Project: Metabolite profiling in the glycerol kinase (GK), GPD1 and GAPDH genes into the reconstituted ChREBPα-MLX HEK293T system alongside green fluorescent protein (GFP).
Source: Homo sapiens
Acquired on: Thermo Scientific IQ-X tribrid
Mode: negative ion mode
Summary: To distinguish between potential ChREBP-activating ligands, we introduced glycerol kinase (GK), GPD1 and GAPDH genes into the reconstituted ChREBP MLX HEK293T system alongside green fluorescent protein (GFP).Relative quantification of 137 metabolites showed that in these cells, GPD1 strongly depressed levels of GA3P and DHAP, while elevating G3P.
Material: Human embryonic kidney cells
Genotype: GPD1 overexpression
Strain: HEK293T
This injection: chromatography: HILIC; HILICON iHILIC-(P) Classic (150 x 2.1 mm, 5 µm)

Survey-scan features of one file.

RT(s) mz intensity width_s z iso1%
89 299.186 2.1e5 4 - -
89 129.063 2.0e5 6 - -
89 199.134 2.0e5 6 - -
89 273.133 2.0e5 4 - -
89 283.155 2.0e5 4 - -
89 313.165 1.9e5 4 - -
89 269.139 1.8e5 4 - -
89 96.960 1.8e5 4 - -
89 281.139 1.8e5 4 - -
89 135.945 1.7e5 4 - -
89 285.134 1.6e5 4 - -
89 211.134 1.6e5 4 - -
89 297.134 1.6e5 4 - -
89 239.092 1.6e5 4 - -
89 283.264 1.5e5 4 - -
89 183.139 1.5e5 4 - -
89 72.970 1.4e5 4 - -
89 237.124 1.4e5 4 - -
89 271.191 1.3e5 4 - -
89 239.129 1.3e5 9 - -
89 283.118 1.3e5 4 - -
89 197.154 1.3e5 4 - -
89 287.113 1.2e5 4 - -
89 259.936 1.2e5 4 - -
89 118.051 1.1e5 4 - -
89 299.150 1.1e5 4 - -
89 311.150 1.1e5 4 - -
89 134.894 1.1e5 4 - -
89 191.107 1.1e5 4 - -
89 225.149 1.1e5 4 - -
89 169.098 1.0e5 4 - -
89 315.145 1.0e5 4 - -
89 267.124 1.0e5 4 - -
89 271.155 9.8e4 4 - -
89 130.087 9.8e4 4 - -
89 169.123 9.5e4 10 - -
89 299.113 9.4e4 4 - -
89 102.056 9.1e4 4 - -
89 223.097 8.8e4 4 - -
89 281.103 8.3e4 4 - -
